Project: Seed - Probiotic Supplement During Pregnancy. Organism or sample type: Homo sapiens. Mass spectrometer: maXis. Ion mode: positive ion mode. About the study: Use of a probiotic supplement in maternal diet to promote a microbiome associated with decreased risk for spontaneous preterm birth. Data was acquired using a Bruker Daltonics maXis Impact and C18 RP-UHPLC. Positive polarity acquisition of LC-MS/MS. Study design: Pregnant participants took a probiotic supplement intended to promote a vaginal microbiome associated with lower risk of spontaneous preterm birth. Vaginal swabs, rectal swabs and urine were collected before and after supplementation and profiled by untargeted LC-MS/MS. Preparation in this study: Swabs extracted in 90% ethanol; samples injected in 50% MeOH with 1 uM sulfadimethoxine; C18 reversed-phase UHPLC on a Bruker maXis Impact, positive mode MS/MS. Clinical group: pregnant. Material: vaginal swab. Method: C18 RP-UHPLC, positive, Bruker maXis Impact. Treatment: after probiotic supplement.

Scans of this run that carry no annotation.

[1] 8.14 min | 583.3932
{"peaks": {"558.015": 26,"583.392": 999}}

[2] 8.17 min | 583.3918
{"peaks": {"558.003": 19,"583.393": 999}}

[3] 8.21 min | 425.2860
{"peaks": {"425.289": 999}}

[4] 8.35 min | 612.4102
{"peaks": {"283.264": 57,"609.333": 123,"610.348": 82,"612.414": 999}}

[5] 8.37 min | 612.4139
{"peaks": {"283.262": 27,"609.344": 85,"609.428": 30,"610.338": 19,"612.412": 999}}

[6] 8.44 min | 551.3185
{"peaks": {"295.201": 52,"298.350": 48,"449.254": 118,"450.261": 46,"451.266": 42,"477.250": 105,"478.248": 49,"495.264": 60,"549.296": 96,"551.319": 999}}

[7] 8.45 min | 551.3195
{"peaks": {"449.250": 199,"450.254": 82,"452.258": 39,"477.244": 105,"478.248": 44,"495.255": 51,"549.299": 38,"551.318": 999}}

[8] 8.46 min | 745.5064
{"peaks": {"135.002": 45,"743.908": 54,"745.512": 999}}

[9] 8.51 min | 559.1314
{"peaks": {"281.051": 58,"559.131": 999}}

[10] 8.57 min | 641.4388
{"peaks": {"283.264": 62,"639.439": 56,"641.438": 999}}

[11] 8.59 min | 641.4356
{"peaks": {"284.264": 19,"311.293": 17,"317.172": 16,"639.411": 23,"641.435": 999}}

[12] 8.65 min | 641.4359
{"peaks": {"71.084": 10,"137.004": 9,"283.264": 12,"311.296": 17,"638.606": 12,"639.374": 11,"641.436": 999}}

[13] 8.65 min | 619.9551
{"peaks": {"289.943": 65,"331.953": 77,"351.959": 57,"393.970": 203,"413.977": 146,"415.972": 122,"455.987": 190,"457.981": 67,"475.993": 210,"477.990": 390,"478.989": 48,"540.007": 999,"541.013": 102,"558.017": 297}}

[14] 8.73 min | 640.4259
{"peaks": {"311.293": 86,"638.592": 54,"640.429": 999}}

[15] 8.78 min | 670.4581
{"peaks": {"670.250": 31,"670.357": 31,"670.458": 999}}

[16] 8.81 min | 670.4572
{"peaks": {"668.402": 15,"670.458": 999}}

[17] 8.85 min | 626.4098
{"peaks": {"541.009": 124,"559.017": 40,"622.030": 54,"623.034": 999,"624.037": 241,"626.414": 157}}

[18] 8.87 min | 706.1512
{"peaks": {"563.543": 149,"564.542": 70,"670.965": 102,"671.452": 82,"706.151": 999}}

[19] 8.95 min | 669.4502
{"peaks": {"311.299": 135,"667.460": 43,"669.447": 999}}

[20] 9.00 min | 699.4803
{"peaks": {"244.162": 21,"337.102": 22,"380.241": 22,"380.743": 35,"389.255": 44,"409.264": 37,"438.285": 40,"447.291": 45,"467.310": 34,"496.327": 47,"525.855": 25,"554.381": 20,"583.386": 21,"699.477": 999}}

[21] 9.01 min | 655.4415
{"peaks": {"338.110": 80,"632.422": 111,"653.459": 52,"655.433": 999}}

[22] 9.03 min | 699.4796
{"peaks": {"81.027": 10,"117.090": 10,"184.890": 10,"313.193": 9,"380.245": 20,"409.267": 17,"438.284": 24,"438.782": 9,"467.310": 24,"467.807": 14,"525.341": 11,"554.373": 12,"583.398": 9,"699.479": 999}}

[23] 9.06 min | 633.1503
{"peaks": {"73.046": 13,"223.064": 10,"224.062": 9,"268.991": 13,"285.009": 8,"299.060": 11,"300.061": 9,"301.056": 10,"343.020": 7,"355.066": 10,"356.069": 19,"357.071": 17,"361.030": 13,"633.152": 999}}

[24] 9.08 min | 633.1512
{"peaks": {"223.057": 17,"224.062": 11,"225.065": 13,"266.997": 16,"268.998": 17,"282.054": 11,"300.061": 11,"301.055": 25,"356.069": 15,"357.066": 30,"358.057": 13,"633.151": 999}}

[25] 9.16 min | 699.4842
{"peaks": {"184.073": 226,"233.178": 85,"351.227": 69,"389.243": 62,"409.269": 140,"409.763": 80,"438.290": 92,"495.309": 66,"496.335": 96,"525.362": 100,"554.361": 69,"697.465": 108,"699.476": 999}}

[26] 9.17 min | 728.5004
{"peaks": {"184.070": 94,"589.549": 45,"599.440": 44,"706.478": 107,"724.969": 139,"725.167": 52,"725.497": 396,"725.830": 495,"726.165": 317,"726.499": 175,"726.835": 48,"728.498": 999}}

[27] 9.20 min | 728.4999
{"peaks": {"184.073": 23,"706.482": 16,"724.824": 26,"724.969": 75,"725.163": 54,"725.496": 107,"725.832": 166,"726.164": 126,"726.500": 93,"728.499": 999}}

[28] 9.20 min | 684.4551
{"peaks": {"284.811": 52,"661.455": 92,"661.957": 49,"680.943": 84,"681.449": 132,"681.941": 89,"684.454": 999}}

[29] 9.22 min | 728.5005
{"peaks": {"184.076": 10,"725.165": 15,"725.497": 95,"725.831": 84,"726.168": 82,"726.503": 37,"726.831": 15,"728.499": 999}}

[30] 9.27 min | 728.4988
{"peaks": {"184.886": 6,"337.104": 18,"725.152": 6,"725.497": 82,"725.832": 74,"726.164": 65,"726.496": 19,"726.836": 15,"728.500": 999}}
